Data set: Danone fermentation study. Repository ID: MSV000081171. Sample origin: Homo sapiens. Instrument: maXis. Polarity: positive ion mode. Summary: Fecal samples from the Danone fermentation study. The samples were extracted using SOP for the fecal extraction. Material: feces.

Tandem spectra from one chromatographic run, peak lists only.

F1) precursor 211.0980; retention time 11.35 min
204.9779; 5.3% / 193.9251; 5.5% / 191.9158; 6.1% / 188.9267; 8.2% / 175.9715; 7.9% / 170.9164; 16.1% / 166.9178; 7.7% / 150.0605; 8.2% / 149.0598; 100.0% / 149.0050; 5.3% / 129.9400; 7.4% / 123.0819; 5.8% / 109.0794; 5.5% / 105.0309; 38.8%

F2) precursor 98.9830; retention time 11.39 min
98.9844; 100.0% / 97.0118; 5.5% / 96.0093; 25.4% / 90.9481; 3.8% / 88.0041; 4.3% / 87.0047; 52.6% / 85.9466; 3.6% / 80.9740; 4.1%

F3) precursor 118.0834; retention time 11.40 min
118.0861; 100.0% / 113.9653; 4.9% / 112.9588; 7.8% / 104.9446; 4.2% / 100.9444; 6.0% / 96.0115; 6.5% / 94.9383; 3.8% / 92.9460; 4.5% / 90.9513; 6.9% / 76.9333; 18.0%

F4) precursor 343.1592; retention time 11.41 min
332.8574; 6.6% / 325.8622; 6.4% / 314.8643; 7.7% / 314.8075; 7.3% / 307.3832; 6.6% / 293.8972; 6.4% / 287.8668; 6.4% / 254.8712; 5.8% / 164.0799; 18.1% / 163.0735; 100.0% / 105.0331; 45.1% / 97.0353; 6.6% / 91.0531; 5.8% / 77.0390; 5.8%

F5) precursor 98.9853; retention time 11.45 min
98.9852; 100.0% / 96.0095; 31.8% / 90.9480; 4.9% / 87.0044; 53.9% / 77.9964; 4.7% / 74.9496; 4.1%

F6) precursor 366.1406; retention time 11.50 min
366.1413; 100.0% / 330.8943; 10.9% / 329.3621; 10.6% / 314.9099; 9.1% / 312.3334; 10.6% / 309.9186; 9.4% / 295.8840; 8.3% / 290.8857; 8.3% / 286.9499; 10.2% / 220.9942; 7.9% / 192.9118; 9.1% / 169.9938; 10.2% / 145.0281; 7.9% / 101.0737; 10.6%

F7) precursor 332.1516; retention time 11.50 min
312.2328; 1.9% / 309.9825; 1.8% / 291.9158; 1.5% / 286.8856; 1.6% / 268.8930; 4.2% / 268.1117; 1.5% / 250.8893; 1.7% / 215.0566; 1.9% / 156.9883; 1.5% / 156.8929; 1.4% / 150.0621; 10.6% / 149.0604; 100.0% / 105.0341; 11.0% / 95.0549; 2.3%

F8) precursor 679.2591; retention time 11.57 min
616.0205; 5.9% / 596.2847; 5.7% / 588.7859; 5.5% / 575.7205; 5.1% / 563.9083; 4.3% / 559.8950; 4.3% / 457.7292; 4.2% / 367.1416; 4.5% / 366.1386; 34.0% / 365.1345; 100.0% / 365.0565; 7.1% / 338.1093; 9.7% / 337.1034; 45.1% / 333.8665; 4.9%

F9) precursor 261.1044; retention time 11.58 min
237.1364; 62.2% / 228.9160; 70.2% / 226.0121; 51.3% / 225.9778; 81.1% / 225.1517; 73.0% / 219.0003; 54.1% / 193.9281; 56.7% / 186.0889; 86.4% / 164.9265; 62.2% / 152.0842; 62.2% / 149.0951; 48.6% / 143.1075; 70.2% / 133.9715; 100.0% / 111.0688; 59.4%

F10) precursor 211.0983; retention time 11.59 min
193.9359; 4.6% / 192.1026; 4.5% / 188.9139; 5.7% / 187.9420; 5.8% / 178.0438; 4.5% / 170.9777; 5.5% / 161.9628; 4.1% / 150.0641; 8.9% / 149.0602; 100.0% / 124.0870; 3.8% / 108.0891; 4.1% / 105.0324; 58.5% / 102.9545; 6.3% / 83.0213; 4.6%

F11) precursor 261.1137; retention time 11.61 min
261.1102; 100.0% / 254.9548; 13.6% / 254.8671; 7.1% / 252.9121; 7.4% / 243.0416; 13.9% / 236.0064; 10.3% / 225.1507; 8.6% / 219.9398; 10.0% / 218.9768; 7.4% / 215.9899; 8.3% / 152.9322; 7.1% / 107.0849; 10.3% / 105.0337; 8.9% / 99.0790; 6.8%

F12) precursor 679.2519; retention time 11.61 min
588.7296; 7.1% / 573.8337; 8.4% / 567.1871; 8.9% / 540.8698; 6.6% / 493.8900; 6.9% / 461.2273; 6.4% / 428.7383; 7.1% / 366.1343; 18.6% / 365.1326; 100.0% / 340.1240; 6.4% / 338.1043; 7.1% / 337.1056; 58.8% / 178.9997; 8.1% / 149.0889; 6.6%

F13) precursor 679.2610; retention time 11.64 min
673.6103; 7.0% / 609.0792; 7.4% / 598.6473; 5.6% / 588.9111; 6.7% / 559.7375; 5.6% / 469.0484; 11.4% / 434.3589; 6.5% / 375.3589; 5.8% / 366.8234; 8.4% / 366.1337; 22.0% / 365.1337; 100.0% / 337.1024; 33.4% / 293.9830; 7.2% / 270.9172; 6.0%

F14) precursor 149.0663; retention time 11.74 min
131.9762; 7.7% / 130.0066; 5.0% / 127.9713; 15.3% / 105.0335; 100.0% / 99.0407; 5.0% / 95.0891; 9.7%

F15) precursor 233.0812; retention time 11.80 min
233.0780; 100.0% / 221.9656; 4.7% / 218.0657; 4.5% / 215.0230; 10.1% / 211.9462; 7.3% / 210.9951; 6.6% / 210.9314; 8.1% / 197.0141; 12.5% / 188.9195; 8.1% / 173.9878; 4.3% / 163.0777; 6.2% / 160.9116; 4.7% / 147.0789; 4.3% / 105.0330; 8.7%

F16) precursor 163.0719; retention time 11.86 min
163.0748; 100.0% / 140.0240; 8.5% / 139.9803; 5.9% / 135.0054; 6.2% / 125.9846; 6.5% / 123.0818; 5.7% / 119.9761; 5.9% / 117.9829; 7.4% / 117.0564; 5.7% / 106.0363; 4.8% / 105.0325; 57.8% / 98.9802; 9.9% / 77.0386; 6.2%

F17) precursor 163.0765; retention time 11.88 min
163.0780; 100.0% / 153.9846; 4.2% / 151.0498; 7.0% / 138.9816; 6.0% / 117.9779; 4.7% / 117.0544; 4.2% / 105.0332; 69.8% / 93.9545; 8.3%

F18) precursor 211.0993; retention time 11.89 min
204.9929; 4.9% / 188.9233; 9.1% / 152.8957; 7.4% / 150.0618; 19.0% / 149.0603; 100.0% / 149.0263; 4.9% / 128.9670; 4.9% / 125.9902; 8.0% / 106.0411; 4.5% / 105.0340; 18.8% / 102.9494; 6.0% / 99.0804; 4.5% / 84.9597; 4.9% / 77.0357; 5.8%

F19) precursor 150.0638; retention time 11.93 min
150.0618; 100.0% / 144.9777; 8.9% / 140.9452; 7.3% / 139.0255; 6.9% / 138.0054; 8.6% / 136.1074; 6.9% / 135.1032; 36.7% / 134.0988; 7.9% / 132.0020; 22.8% / 131.9762; 6.3% / 122.0203; 5.6% / 106.0389; 14.2% / 105.0344; 61.1% / 95.0526; 17.2%

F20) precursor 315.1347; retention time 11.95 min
171.1461; 1.0% / 150.0646; 10.6% / 149.0592; 100.0% / 106.0326; 1.1% / 105.0337; 11.9%

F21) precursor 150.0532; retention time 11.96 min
135.1057; 7.4% / 128.0150; 11.3% / 126.9760; 11.0% / 122.0938; 7.1% / 122.0198; 12.8% / 105.0352; 100.0% / 80.9979; 13.1%

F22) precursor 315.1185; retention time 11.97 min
150.0638; 11.4% / 149.0593; 100.0% / 149.0326; 1.7% / 105.0337; 10.4%

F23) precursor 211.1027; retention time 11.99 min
188.9272; 12.1% / 186.9361; 4.3% / 182.9648; 5.5% / 155.9755; 4.5% / 150.0593; 11.8% / 149.0583; 100.0% / 133.0995; 4.2% / 123.0771; 3.3% / 109.1046; 5.2% / 106.0408; 8.0% / 105.0332; 57.4% / 95.0859; 4.2% / 91.0548; 6.2% / 83.0864; 3.3%

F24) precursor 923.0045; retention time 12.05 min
923.0146; 100.0% / 790.9937; 10.6% / 789.9870; 70.4% / 678.9731; 7.7% / 677.9702; 42.7% / 655.9677; 9.1% / 565.9598; 12.5% / 545.9509; 8.4% / 451.9584; 7.6% / 433.9421; 6.7% / 342.9191; 10.6% / 341.9337; 7.1% / 250.9101; 8.7% / 247.9321; 22.2%

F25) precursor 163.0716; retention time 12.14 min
163.0754; 100.0% / 144.0029; 10.5% / 121.1029; 8.1% / 119.9707; 7.4% / 117.9837; 13.3% / 116.9642; 6.3% / 105.0340; 55.4%

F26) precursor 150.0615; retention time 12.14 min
150.0622; 64.2% / 140.9540; 12.1% / 135.1034; 33.7% / 132.9401; 8.9% / 132.0067; 8.5% / 131.9291; 6.7% / 105.0325; 100.0% / 95.0505; 9.2% / 95.0316; 11.3%

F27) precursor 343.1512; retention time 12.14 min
318.8905; 4.6% / 307.0845; 4.4% / 305.2141; 4.2% / 256.9319; 3.8% / 254.8722; 7.1% / 197.0096; 5.3% / 193.1608; 6.1% / 164.0760; 12.2% / 163.0758; 100.0% / 159.9713; 4.4% / 150.9882; 5.3% / 149.0553; 5.0% / 105.0354; 49.4% / 82.9444; 5.3%

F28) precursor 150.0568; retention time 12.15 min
140.0298; 8.0% / 135.1077; 28.3% / 134.0984; 13.2% / 132.0082; 10.9% / 126.9916; 8.0% / 126.9736; 8.5% / 123.0545; 9.9% / 116.9738; 9.0% / 106.0463; 13.2% / 105.0337; 100.0% / 104.0092; 12.7% / 77.0449; 13.2%

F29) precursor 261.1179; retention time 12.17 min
240.2878; 58.0% / 234.9228; 38.0% / 232.9730; 36.0% / 214.9272; 56.0% / 206.9176; 46.0% / 174.9928; 100.0% / 157.8965; 44.0%

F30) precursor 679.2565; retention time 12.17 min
643.0430; 4.3% / 619.6984; 4.3% / 545.7172; 4.1% / 384.8373; 5.2% / 383.9864; 4.8% / 367.1384; 4.7% / 366.1417; 19.2% / 365.1386; 100.0% / 365.0705; 4.5% / 338.1075; 10.2% / 337.1053; 63.3% / 225.2162; 5.9% / 193.9832; 4.1% / 115.0353; 8.1%

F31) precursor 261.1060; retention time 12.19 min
259.0144; 100.0% / 255.9157; 61.5% / 215.0256; 65.4% / 212.9827; 92.3% / 190.0273; 76.9% / 185.9936; 73.0% / 174.9290; 92.3% / 131.9745; 65.4% / 129.9762; 69.2% / 83.0864; 76.9%

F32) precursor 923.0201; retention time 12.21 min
923.0143; 100.0% / 790.9914; 10.4% / 789.9898; 51.5% / 677.9813; 29.4% / 657.9713; 8.1% / 565.9684; 22.2% / 543.9572; 6.5% / 453.9578; 5.8% / 433.9425; 8.3% / 321.9334; 13.7% / 319.9369; 9.1% / 247.9315; 16.2% / 245.9315; 5.7% / 229.9216; 8.3%

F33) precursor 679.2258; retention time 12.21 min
677.6346; 5.9% / 666.9263; 10.0% / 623.9827; 6.6% / 500.7390; 6.9% / 482.3148; 11.2% / 449.3981; 8.8% / 423.3473; 6.2% / 378.8038; 5.6% / 369.6640; 7.2% / 366.1392; 37.2% / 365.1367; 100.0% / 338.1075; 10.3% / 337.1028; 77.5% / 288.8334; 6.2%

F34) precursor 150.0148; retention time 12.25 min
137.1142; 11.5% / 135.1071; 31.6% / 128.0200; 9.3% / 126.9820; 11.5% / 107.9922; 5.9% / 106.0391; 19.3% / 105.9446; 5.9% / 105.0313; 100.0% / 104.0092; 8.2% / 100.0264; 7.4%

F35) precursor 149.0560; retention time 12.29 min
149.0589; 100.0% / 135.0882; 1.6% / 134.0960; 1.4% / 132.0013; 2.2% / 131.9286; 2.0% / 129.9525; 1.9% / 122.0977; 1.6% / 122.0189; 1.8% / 120.0212; 1.8% / 105.0340; 21.7%

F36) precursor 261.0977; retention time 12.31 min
258.9135; 45.5% / 238.9227; 52.2% / 227.1603; 45.5% / 225.1498; 70.4% / 219.0094; 47.7% / 214.9313; 43.2% / 210.8624; 75.0% / 209.1412; 81.8% / 207.1358; 68.2% / 200.9648; 65.9% / 169.9218; 54.5% / 152.9324; 47.7% / 105.0331; 100.0% / 101.0627; 52.2%

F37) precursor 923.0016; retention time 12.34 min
923.0148; 100.0% / 790.9885; 10.1% / 789.9907; 51.3% / 678.9734; 8.6% / 677.9777; 41.8% / 565.9609; 17.5% / 545.9564; 10.6% / 453.9509; 8.3% / 433.9384; 7.7% / 431.9450; 7.4% / 321.9297; 12.2% / 319.9337; 6.9% / 247.9346; 9.5% / 229.9205; 7.2%

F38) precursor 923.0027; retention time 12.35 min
807.9930; 16.7% / 790.9908; 15.5% / 789.9930; 100.0% / 678.9825; 18.3% / 677.9742; 54.2% / 566.9556; 17.4% / 565.9697; 60.1% / 545.9564; 21.7% / 453.9463; 15.4% / 342.9194; 12.3% / 321.9294; 25.9% / 256.9750; 11.0% / 247.9343; 33.8% / 229.9236; 13.0%

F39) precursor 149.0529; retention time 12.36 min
130.0101; 10.1% / 128.9837; 6.5% / 128.0168; 5.1% / 126.0132; 6.3% / 121.9668; 7.0% / 117.1367; 5.3% / 107.0873; 5.1% / 105.1306; 7.0% / 105.0345; 100.0% / 103.1175; 6.5% / 95.0497; 5.6%

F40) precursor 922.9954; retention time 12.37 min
790.9898; 17.6% / 789.9903; 100.0% / 678.9877; 13.2% / 677.9754; 62.9% / 657.9680; 14.9% / 565.9608; 40.6% / 545.9543; 22.5% / 453.9438; 12.9% / 433.9412; 14.1% / 342.9141; 13.9% / 321.9303; 22.0% / 319.9328; 10.5% / 247.9317; 31.2% / 245.9387; 9.4%

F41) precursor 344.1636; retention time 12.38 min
338.3801; 2.7% / 314.2089; 3.8% / 314.0502; 3.0% / 309.1994; 2.8% / 283.0002; 3.8% / 274.8406; 2.8% / 267.0105; 2.6% / 249.0327; 3.3% / 195.0081; 3.0% / 164.0764; 16.1% / 163.0752; 100.0% / 118.9692; 3.8% / 106.0352; 3.0% / 105.0335; 22.2%

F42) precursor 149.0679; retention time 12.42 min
135.1046; 26.6% / 105.0720; 10.8% / 105.0332; 100.0%

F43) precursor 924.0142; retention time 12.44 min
924.0190; 3.9% / 922.0117; 100.0% / 790.9965; 1.8% / 789.9888; 11.5% / 677.9753; 8.7% / 565.9430; 1.8% / 543.9660; 1.3% / 453.9488; 2.5% / 341.9303; 1.5% / 321.9309; 3.2% / 319.9243; 1.4% / 317.9335; 1.2% / 250.9097; 1.3% / 247.9353; 3.2%

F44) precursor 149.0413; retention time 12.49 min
137.0572; 10.5% / 135.1050; 13.2% / 135.0871; 10.1% / 132.0033; 10.5% / 131.9780; 10.1% / 123.0775; 11.7% / 105.0332; 100.0% / 77.0371; 7.4%

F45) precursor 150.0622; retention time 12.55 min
150.0598; 47.2% / 135.1029; 16.6% / 135.0268; 13.6% / 132.0042; 6.8% / 106.0369; 12.8% / 105.0329; 100.0% / 99.0020; 9.5% / 95.0512; 7.1% / 90.9799; 7.4% / 86.9548; 8.6% / 74.9747; 9.5%

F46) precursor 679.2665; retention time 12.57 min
488.4341; 6.2% / 469.2114; 4.7% / 452.9698; 4.7% / 445.4596; 4.3% / 420.8595; 5.0% / 389.0271; 4.5% / 371.0042; 4.3% / 367.1583; 6.6% / 366.1332; 17.0% / 365.1337; 100.0% / 348.9499; 4.5% / 338.1101; 8.7% / 337.1032; 41.3% / 153.0499; 4.5%

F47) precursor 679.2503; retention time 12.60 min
632.7123; 4.7% / 570.6373; 4.0% / 534.9232; 4.8% / 366.1428; 20.7% / 365.1388; 100.0% / 339.1078; 3.8% / 338.0981; 7.0% / 337.1040; 58.1% / 337.0594; 7.8% / 336.1487; 4.0% / 295.0835; 4.7% / 283.0274; 4.2% / 249.8318; 4.3% / 140.9873; 4.0%

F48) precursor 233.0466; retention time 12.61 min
218.0668; 27.4% / 215.0185; 63.1% / 204.0984; 21.0% / 204.0147; 20.0% / 197.0148; 68.4% / 148.9963; 16.8% / 105.0335; 100.0%

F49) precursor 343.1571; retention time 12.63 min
313.2141; 4.3% / 306.9580; 4.3% / 288.8461; 5.2% / 283.8640; 4.9% / 249.0544; 3.6% / 247.0822; 4.4% / 233.0933; 3.5% / 212.9939; 3.6% / 179.0045; 4.9% / 164.0807; 22.4% / 163.0757; 100.0% / 153.9899; 3.6% / 151.9756; 3.8% / 105.0320; 18.1%

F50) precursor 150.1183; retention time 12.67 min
135.1032; 36.1% / 131.0031; 5.2% / 125.0213; 7.5% / 122.0205; 14.2% / 106.0393; 21.4% / 105.0347; 100.0% / 95.0498; 6.7%

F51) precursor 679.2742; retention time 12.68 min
672.4666; 2.7% / 623.2162; 3.6% / 619.7570; 4.0% / 607.3271; 4.6% / 603.9288; 3.6% / 585.0838; 2.8% / 581.4910; 3.1% / 570.8090; 3.0% / 554.4960; 3.9% / 366.1418; 27.8% / 365.1371; 100.0% / 339.1019; 3.1% / 338.1054; 14.5% / 337.1028; 57.5%

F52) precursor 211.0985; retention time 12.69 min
184.0179; 7.6% / 180.9117; 5.3% / 175.1131; 5.3% / 175.0834; 5.6% / 170.9584; 7.6% / 168.0092; 5.1% / 162.0820; 4.1% / 152.9487; 5.6% / 150.0629; 10.7% / 149.0599; 100.0% / 149.0352; 4.3% / 105.1303; 4.1% / 105.0345; 46.3%

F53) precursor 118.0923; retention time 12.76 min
110.9587; 100.0% / 76.9331; 85.7%

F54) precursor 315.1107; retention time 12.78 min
305.8830; 1.3% / 291.0185; 1.3% / 238.9202; 1.1% / 183.0741; 1.0% / 150.0624; 11.1% / 149.0596; 100.0% / 149.0057; 1.3% / 106.0405; 1.4% / 105.0325; 11.5%

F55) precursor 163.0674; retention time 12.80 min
160.9989; 10.0% / 153.0180; 8.6% / 139.9826; 8.1% / 134.9817; 9.6% / 117.9801; 12.0% / 105.0332; 100.0% / 104.8759; 15.3% / 99.0424; 18.2% / 77.0414; 17.7%

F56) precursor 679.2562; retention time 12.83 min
659.5343; 4.8% / 592.8416; 4.3% / 528.6210; 4.6% / 526.9047; 4.9% / 460.8081; 4.3% / 367.1397; 15.9% / 366.1414; 9.0% / 365.1350; 100.0% / 359.7663; 5.5% / 338.1055; 17.1% / 337.1047; 67.4% / 209.0736; 4.6% / 167.1493; 6.3% / 86.0825; 8.0%

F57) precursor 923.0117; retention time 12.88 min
923.0115; 100.0% / 790.9951; 12.7% / 789.9859; 52.9% / 789.9260; 7.1% / 678.9700; 12.0% / 677.9768; 50.3% / 565.9649; 18.4% / 453.9531; 9.3% / 433.9464; 11.6% / 321.9274; 15.5% / 277.9237; 5.0% / 250.9118; 8.3% / 247.9325; 11.5% / 245.9380; 5.6%

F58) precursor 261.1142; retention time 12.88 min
261.1126; 100.0% / 255.9074; 5.9% / 245.0214; 6.5% / 244.9434; 5.1% / 243.2043; 8.2% / 227.1449; 4.8% / 219.0580; 7.3% / 203.0669; 7.6% / 168.9247; 6.2% / 161.9959; 9.9% / 121.0938; 5.4%

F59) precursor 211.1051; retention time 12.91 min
193.9297; 9.9% / 188.9233; 5.5% / 184.9735; 4.7% / 181.0445; 9.3% / 168.9591; 5.8% / 150.0620; 33.2% / 149.0583; 100.0% / 144.9857; 9.6% / 105.0324; 44.9% / 95.0482; 12.6%

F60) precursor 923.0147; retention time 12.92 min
923.0094; 100.0% / 791.0098; 5.1% / 789.9927; 49.9% / 677.9766; 35.2% / 657.9899; 7.4% / 606.9422; 6.3% / 565.9645; 17.4% / 545.9550; 6.5% / 523.9520; 5.3% / 453.9489; 8.2% / 451.9442; 4.9% / 321.9324; 11.2% / 248.9178; 6.7% / 247.9322; 7.7%

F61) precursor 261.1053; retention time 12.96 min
261.1073; 100.0% / 259.1775; 6.7% / 256.9345; 6.2% / 242.9933; 4.3% / 237.9503; 6.2% / 224.9479; 5.9% / 218.9671; 4.3% / 183.1123; 8.1% / 179.0017; 6.7% / 174.0108; 6.5% / 143.1669; 10.5% / 115.0422; 4.9%

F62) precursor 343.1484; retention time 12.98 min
337.8852; 3.2% / 319.9879; 4.3% / 283.0203; 4.7% / 262.8472; 4.4% / 248.0895; 3.9% / 234.9202; 3.7% / 228.9844; 3.5% / 210.9312; 3.7% / 187.0831; 4.0% / 177.1662; 3.2% / 171.0289; 3.5% / 164.0778; 14.2% / 163.0739; 100.0% / 105.0339; 25.0%

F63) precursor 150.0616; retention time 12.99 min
150.0614; 55.7% / 135.0948; 9.3% / 132.0112; 19.1% / 131.9244; 11.5% / 126.9983; 8.7% / 106.0370; 25.1% / 105.0337; 100.0% / 102.9678; 12.0% / 98.9987; 8.7%
